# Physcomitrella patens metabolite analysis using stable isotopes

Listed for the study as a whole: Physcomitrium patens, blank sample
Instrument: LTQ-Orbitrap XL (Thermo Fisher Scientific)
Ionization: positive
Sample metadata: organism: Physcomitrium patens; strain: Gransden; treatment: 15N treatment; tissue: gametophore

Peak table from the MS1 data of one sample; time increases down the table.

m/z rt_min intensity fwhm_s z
488.301 45.62 6.0e4 43 -
708.417 45.62 4.0e4 15 -
518.340 45.71 1.0e5 43 1
560.387 45.71 4.1e4 48 1
296.258 45.71 3.6e4 30 1
571.366 45.71 3.0e4 40 -
487.297 45.75 2.0e5 43 -
484.385 45.75 1.8e5 13 1
753.551 45.75 1.8e5 141 -
934.637 45.75 1.1e5 162 -
574.366 45.75 1.0e5 43 1
588.382 45.75 7.6e4 43 1
577.413 45.75 5.5e4 45 1
916.608 45.75 4.9e4 138 1
223.988 45.75 4.4e4 732 -
103.626 45.75 3.7e4 160 -
335.258 45.75 2.8e4 141 -
467.358 45.75 2.5e4 13 -
874.516 45.88 4.8e4 15 1
839.479 45.88 2.9e4 18 1
592.502 45.92 1.2e5 155 -
223.064 45.92 7.8e4 364 -
893.487 45.92 3.9e4 13 1
691.442 45.96 1.6e5 13 1
529.389 45.96 1.4e5 13 1
853.495 45.96 6.6e4 13 1
850.516 45.96 4.4e4 18 1
912.532 45.96 4.3e4 13 1
423.332 45.96 4.0e4 15 1
468.390 45.96 3.3e4 13 -
871.505 45.96 3.1e4 13 -
553.389 45.96 2.6e4 10 -
815.479 45.96 2.5e4 13 1
601.425 46.05 1.3e5 13 1
583.415 46.05 1.3e5 18 1
565.404 46.05 2.6e4 13 -
609.389 46.09 3.5e4 18 1
608.392 46.13 3.9e4 20 -
379.306 46.17 7.1e4 13 1
424.363 46.17 6.4e4 13 1
617.497 46.17 3.3e4 52 -
961.640 46.26 5.3e4 47 1
956.622 46.26 4.6e4 50 -
618.500 46.26 3.0e4 47 -
955.619 46.31 3.9e4 44 -
616.493 46.31 3.8e4 50 -
615.490 46.31 3.7e4 47 -
957.625 46.35 6.0e4 52 -
850.516 46.35 4.1e4 19 1
352.306 46.40 2.0e5 13 1
335.279 46.40 1.3e5 13 1
380.337 46.40 1.2e5 13 1
327.232 46.48 4.1e4 13 -
308.280 46.53 8.9e4 16 1
291.253 46.53 6.9e4 16 1
336.311 46.53 6.2e4 13 1
235.169 46.53 4.3e4 16 -
935.639 46.57 2.7e4 160 -
937.586 46.62 9.8e4 142 -
666.434 46.62 8.3e4 16 1
667.430 46.62 6.1e4 16 1
831.549 46.70 2.5e4 51 -
658.416 46.75 3.3e4 19 1
364.269 46.84 1.6e5 11 1
392.301 46.84 1.1e5 11 1
399.251 46.84 6.2e4 13 -
938.590 46.84 5.6e4 136 -
347.243 46.84 5.3e4 13 1
832.551 46.84 3.4e4 75 1
632.401 46.88 5.0e4 24 1
656.401 46.92 5.5e4 45 -
584.424 47.01 2.9e4 68 -
303.232 47.05 5.2e4 15 1
498.400 47.18 3.8e4 27 1
520.138 47.18 3.1e4 340 -
329.287 47.22 2.9e4 424 -
687.436 47.26 1.5e5 14 1
583.415 47.34 1.2e5 16 1
550.280 47.34 4.2e4 12 1
565.404 47.34 2.7e4 19 -
312.326 47.38 3.4e4 55 -
338.349 47.42 5.7e4 19 -
634.408 47.42 4.2e4 14 1
635.404 47.42 3.8e4 18 1
537.150 47.57 9.9e4 407 -
519.139 47.57 9.4e4 382 -
635.431 47.57 4.2e4 34 1
339.337 47.57 2.8e4 13 -
904.693 47.61 2.7e4 66 -
729.482 47.68 5.5e4 18 1
338.332 47.72 6.9e4 23 -
728.486 47.72 6.0e4 18 -
338.362 47.72 2.9e4 38 -
775.536 47.75 6.5e4 76 1
665.387 47.75 6.2e4 16 1
607.384 47.75 4.0e4 16 1
625.395 47.75 3.7e4 16 1
338.325 47.75 3.7e4 47 1
618.500 47.75 2.6e4 43 -
675.676 47.79 2.1e5 42 -
957.625 47.79 6.1e4 54 -
961.639 47.79 5.1e4 56 1
956.622 47.79 4.3e4 49 -
309.242 47.79 4.2e4 68 -
338.359 47.79 3.9e4 31 1
617.497 47.79 2.5e4 52 -
338.320 47.83 4.2e4 20 1
313.227 47.83 3.9e4 13 -
703.431 47.83 3.5e4 13 1
338.365 47.83 3.4e4 18 1
501.358 47.83 3.1e4 11 1
613.483 47.87 1.4e5 74 1
698.448 47.87 5.3e4 11 1
321.315 47.87 4.5e4 49 1
663.410 47.87 4.2e4 11 1
798.521 47.87 3.8e4 87 1
663.436 47.87 3.0e4 13 1
676.680 47.90 1.0e5 42 1
338.330 47.94 6.9e4 38 -
338.354 47.94 6.8e4 31 -
797.518 47.98 7.6e4 80 -
339.338 47.98 2.6e4 40 -
338.321 48.01 2.8e4 20 -
338.350 48.09 1.2e5 42 -
338.334 48.09 1.1e5 42 -
557.172 48.09 4.3e4 349 -
791.479 48.12 1.1e5 15 1
831.472 48.12 8.2e4 17 1
629.426 48.12 4.3e4 15 1
298.274 48.23 5.0e4 11 1
343.332 48.23 3.5e4 11 -
704.486 48.23 2.9e4 20 1
280.264 48.27 3.3e4 11 -
368.425 48.31 3.0e4 24 1
584.417 48.34 3.0e4 22 -
748.463 48.34 2.8e4 11 1
797.473 48.38 2.0e5 13 1
744.481 48.38 3.4e4 15 1
571.438 48.38 2.5e4 148 -
279.159 48.48 5.8e4 22 1
149.023 48.48 3.5e4 13 -
650.439 48.48 3.1e4 43 -
724.463 48.56 8.8e4 13 1
653.449 48.56 4.0e4 43 -
689.426 48.56 3.5e4 13 -
654.453 48.56 3.0e4 38 -
527.373 48.56 2.9e4 13 1
652.446 48.59 4.2e4 41 -
538.149 48.59 3.1e4 323 -
327.271 48.63 7.7e4 544 -
373.098 48.63 5.2e4 409 -
651.443 48.63 3.8e4 43 -
929.521 48.63 3.5e4 16 1
820.600 48.63 3.4e4 14 -
636.424 48.63 2.8e4 16 -
826.516 48.67 1.9e5 18 1
372.101 48.67 7.2e4 497 -
791.479 48.67 4.3e4 16 1
541.404 48.67 4.0e4 85 -
696.432 48.67 3.6e4 14 1
350.290 48.71 5.0e4 14 1
378.322 48.71 3.4e4 14 -
831.472 48.71 3.0e4 18 1
640.436 48.71 2.6e4 64 -
383.258 48.83 3.5e4 19 1
568.192 48.83 2.7e4 294 -
776.573 48.87 4.2e4 32 1
1008.644 48.91 1.4e5 35 1
1005.634 48.91 1.3e5 33 1
689.426 48.91 1.2e5 12 1
1004.631 48.91 1.2e5 35 -
1011.655 48.91 1.1e5 35 1
527.373 48.91 1.0e5 12 1
729.419 48.91 4.8e4 12 1
553.399 48.91 4.4e4 19 -
664.502 48.91 3.5e4 33 -
943.537 48.95 1.1e5 23 1
663.498 48.95 3.6e4 35 -
552.403 48.98 4.3e4 21 -
667.512 49.02 3.3e4 35 -
773.473 49.02 3.2e4 16 1
665.505 49.02 2.6e4 33 -
1010.651 49.06 1.3e5 35 -
838.523 49.06 7.8e4 16 1
1015.668 49.06 2.8e4 30 -
732.547 49.10 5.9e4 33 1
495.427 49.14 7.1e4 12 1
665.387 49.17 3.3e4 19 1
688.464 49.17 3.3e4 16 1
481.353 49.17 2.7e4 14 -
433.379 49.21 1.2e5 14 1
496.448 49.21 3.6e4 14 -
608.449 49.25 3.5e4 36 -
602.429 49.29 1.2e5 57 -
604.436 49.29 1.2e5 33 -
603.432 49.29 1.1e5 38 -
605.439 49.29 1.1e5 31 -
765.502 49.29 1.0e5 43 -
764.499 49.29 8.9e4 48 -
606.442 49.29 8.0e4 43 -
607.446 49.29 5.5e4 33 -
762.492 49.29 4.9e4 36 -
741.526 49.29 4.6e4 31 -
852.532 49.29 3.0e4 14 1
609.453 49.29 2.7e4 35 1
766.505 49.33 9.0e4 40 1
688.521 49.33 8.2e4 33 1
763.495 49.33 7.4e4 48 -
742.529 49.33 4.7e4 28 -
743.532 49.33 4.3e4 28 1
740.522 49.33 3.4e4 28 -
955.619 49.37 3.4e4 38 -
172.133 49.45 3.4e4 12 -
226.159 49.49 1.7e5 12 1
375.322 49.49 6.7e4 12 -
957.625 49.49 5.2e4 36 -
956.622 49.49 4.1e4 38 -
188.128 49.49 3.4e4 12 -
644.495 49.53 9.3e4 33 1
960.643 49.53 5.1e4 71 1
608.401 49.69 5.8e4 19 1
852.531 49.73 5.4e4 10 1
814.523 49.73 3.4e4 22 1
726.470 49.77 1.2e5 20 -
600.468 49.77 1.2e5 32 1
661.420 49.77 3.3e4 20 1
727.466 49.82 1.0e5 20 1
310.310 49.90 2.0e5 27 1
642.211 49.90 4.6e4 330 -
700.464 49.94 2.9e4 12 1
556.442 50.02 1.2e5 34 1
989.618 50.02 7.1e4 49 1
680.458 50.02 2.7e4 12 -
688.521 50.06 3.2e4 12 1
963.602 50.06 2.8e4 47 -
409.274 50.10 1.8e5 17 1
643.530 50.10 1.1e5 52 1
172.133 50.10 6.8e4 15 -
375.322 50.10 4.1e4 15 -
805.583 50.10 3.8e4 51 1
617.514 50.10 3.7e4 49 1
109.407 50.10 3.4e4 47 -
188.128 50.10 3.3e4 15 -
403.233 50.14 1.1e5 12 1
448.291 50.14 3.2e4 17 -
830.578 50.14 2.6e4 39 1
617.420 50.23 1.4e5 39 1
512.416 50.23 1.1e5 32 1
600.413 50.27 9.0e4 47 -
644.494 50.27 4.1e4 15 1
662.448 50.39 3.8e4 17 1
369.170 50.39 2.6e4 10 -
520.270 50.43 2.0e5 12 1
601.425 50.43 2.0e5 29 -
920.631 50.43 1.4e5 54 1
742.547 50.43 1.2e5 34 -
328.285 50.43 4.9e4 44 -
576.296 50.43 3.6e4 12 -
630.192 50.47 2.0e5 297 -
599.410 50.47 2.0e5 47 -
603.432 50.47 1.8e5 25 -
602.429 50.47 1.7e5 25 -
605.439 50.47 1.6e5 25 -
604.436 50.47 1.6e5 25 -
755.434 50.47 1.5e5 25 1
778.510 50.47 1.3e5 12 1
585.431 50.47 1.3e5 79 1
567.420 50.47 1.2e5 207 -
606.442 50.47 1.1e5 25 -
468.390 50.47 9.7e4 32 1
733.453 50.47 9.6e4 12 1
607.446 50.47 9.1e4 22 1
600.468 50.47 7.5e4 12 1
581.399 50.47 4.7e4 44 1
609.452 50.47 3.9e4 22 1
771.408 50.47 3.9e4 12 1
697.431 50.47 2.7e4 10 -
361.253 50.47 2.7e4 12 -
632.188 50.47 2.7e4 210 -
583.415 50.51 1.1e5 32 1
274.159 50.55 1.0e5 12 -
712.463 50.55 9.7e4 20 1
700.464 50.59 7.2e4 15 1
743.550 50.59 6.3e4 32 -
823.534 50.63 7.7e4 37 1
424.363 50.63 5.4e4 34 -
821.587 50.68 3.7e4 35 -
783.542 50.68 3.4e4 45 -
871.605 50.68 2.9e4 52 1
556.442 50.72 5.6e4 15 -
990.604 50.72 3.2e4 22 1
989.601 50.72 2.6e4 50 -
980.632 50.76 1.9e5 53 -
801.552 50.76 1.1e5 53 1
805.566 50.76 5.6e4 30 -
703.467 50.76 2.6e4 30 -
643.512 50.80 1.2e5 33 -
642.509 50.80 1.2e5 30 -
644.516 50.80 1.0e5 27 -
335.258 50.80 1.0e5 42 -
645.519 50.80 8.5e4 30 -
336.262 50.80 6.8e4 30 -
806.569 50.80 5.7e4 30 1
804.562 50.80 5.5e4 30 -
337.265 50.80 5.4e4 30 -
741.196 50.80 5.1e4 203 -
667.177 50.80 5.1e4 265 -
338.268 50.80 4.0e4 30 -
967.619 50.80 2.7e4 35 -
754.511 50.84 7.3e4 13 1
646.523 50.84 6.0e4 30 1
432.296 50.84 4.5e4 20 1
740.495 50.84 3.4e4 15 -
380.337 50.84 2.9e4 15 -
731.435 50.84 2.8e4 13 -
968.622 50.84 2.8e4 30 1
709.453 50.84 2.5e4 13 -
512.416 50.93 9.4e4 15 1
619.437 50.93 5.0e4 13 1
585.452 50.93 4.7e4 25 -
878.642 50.93 4.0e4 23 -
782.561 50.97 3.0e4 25 -
755.532 50.97 2.8e4 25 1
589.466 51.01 2.1e5 25 -
588.462 51.01 2.0e5 25 -
587.459 51.01 1.7e5 25 -
590.469 51.01 1.6e5 25 -
591.472 51.01 1.4e5 23 -
586.456 51.01 1.2e5 25 -
764.532 51.01 1.1e5 30 -
796.576 51.01 1.1e5 23 -
797.580 51.01 1.1e5 23 1
592.476 51.01 9.7e4 23 -
795.573 51.01 8.7e4 23 -
593.479 51.01 7.3e4 25 -
794.570 51.01 6.1e4 23 -
751.519 51.01 5.6e4 23 -
800.590 51.01 4.9e4 23 1
594.482 51.01 4.8e4 23 -
778.579 51.01 4.7e4 28 1
750.515 51.01 4.3e4 28 -
753.525 51.01 4.3e4 25 -
749.512 51.01 3.7e4 23 -
595.486 51.01 3.5e4 23 -
781.557 51.01 3.1e4 20 -
783.564 51.01 2.9e4 28 1
772.497 51.01 2.8e4 33 -
752.522 51.05 4.7e4 28 -
793.566 51.05 3.5e4 23 -
773.501 51.05 3.2e4 33 -
775.507 51.05 2.8e4 33 1
774.504 51.09 2.7e4 35 -
468.390 51.14 7.3e4 15 -
834.615 51.14 5.8e4 45 1
367.264 51.18 5.5e4 15 -
344.316 51.22 1.9e5 15 1
691.443 51.22 1.6e5 13 1
529.390 51.22 1.3e5 13 1
866.549 51.22 6.2e4 13 1
605.440 51.22 4.4e4 31 -
421.379 51.22 4.0e4 13 -
731.436 51.22 3.3e4 15 1
461.330 51.22 3.0e4 231 -
704.212 51.26 1.8e5 360 -
688.464 51.26 8.5e4 25 1
631.192 51.26 5.9e4 281 -
593.158 51.26 5.2e4 371 -
604.437 51.26 4.8e4 23 -
611.169 51.26 4.5e4 405 -
614.599 51.30 4.0e4 64 -
606.444 51.30 3.3e4 23 -
452.395 51.30 2.8e4 13 -
702.538 51.35 2.1e5 44 -
790.590 51.35 1.1e5 23 1
700.464 51.35 8.1e4 13 1
424.364 51.35 7.9e4 13 1
639.437 51.39 3.8e4 23 -
946.650 51.39 3.1e4 18 1
779.231 51.43 7.9e4 330 1
584.425 51.43 6.3e4 28 -
517.393 51.43 3.1e4 228 -
732.242 51.43 2.8e4 165 -
712.464 51.43 2.6e4 10 -
656.226 51.47 8.6e4 593 1
643.589 51.47 4.1e4 79 -
705.211 51.52 7.1e4 231 1
380.338 51.52 5.5e4 13 -
337.330 51.52 4.9e4 26 -
940.589 51.52 3.9e4 44 1
939.586 51.52 3.9e4 46 -
938.583 51.52 3.7e4 44 -
408.369 51.52 3.3e4 13 -
363.311 51.52 2.9e4 11 -
103.848 51.52 2.8e4 39 -
937.579 51.52 2.8e4 41 -
742.196 51.52 2.7e4 226 -
815.216 51.52 2.5e4 162 -
930.617 51.56 1.9e5 41 -
409.380 51.56 3.0e4 13 -
103.737 51.56 2.7e4 39 -
